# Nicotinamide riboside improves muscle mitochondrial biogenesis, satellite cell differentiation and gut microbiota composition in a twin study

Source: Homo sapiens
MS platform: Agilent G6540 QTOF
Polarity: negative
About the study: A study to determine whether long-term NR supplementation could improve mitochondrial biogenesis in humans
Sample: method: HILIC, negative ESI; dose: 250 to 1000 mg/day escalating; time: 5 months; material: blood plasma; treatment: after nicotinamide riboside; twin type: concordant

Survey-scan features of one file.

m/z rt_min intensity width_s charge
286.982 11.21 9.7e2 6 -
861.009 11.21 8.7e2 13 -
756.999 11.21 7.7e2 17 -
586.996 11.22 1.2e3 5 -
262.994 11.22 1.2e3 17 -
609.000 11.22 1.2e3 46 -
590.991 11.22 1.1e3 24 -
605.000 11.22 1.1e3 29 -
340.997 11.22 1.0e3 7 -
248.997 11.22 9.0e2 9 -
289.002 11.22 8.5e2 6 -
879.007 11.22 8.4e2 31 -
851.011 11.22 8.3e2 39 -
873.001 11.22 8.3e2 16 -
829.002 11.22 8.2e2 39 -
777.007 11.22 8.0e2 7 -
841.003 11.22 7.9e2 23 -
544.995 11.23 1.1e3 17 -
642.998 11.23 1.1e3 23 -
705.005 11.23 9.4e2 7 -
626.997 11.23 9.0e2 8 -
328.992 11.23 8.8e2 18 -
863.009 11.23 8.3e2 11 -
809.006 11.23 7.8e2 21 -
847.011 11.23 7.8e2 20 -
266.989 11.23 7.6e2 15 -
617.000 11.24 1.2e3 32 -
428.995 11.24 1.1e3 59 -
372.994 11.24 1.1e3 18 -
512.995 11.24 1.1e3 36 -
404.997 11.24 1.0e3 6 -
703.001 11.24 9.5e2 34 -
881.005 11.24 9.5e2 33 -
292.988 11.24 9.3e2 6 -
599.001 11.24 8.7e2 4 -
727.006 11.24 7.9e2 5 -
925.012 11.24 7.7e2 18 -
320.997 11.25 1.1e3 15 -
574.998 11.25 1.0e3 25 -
997.014 11.25 8.7e2 7 -
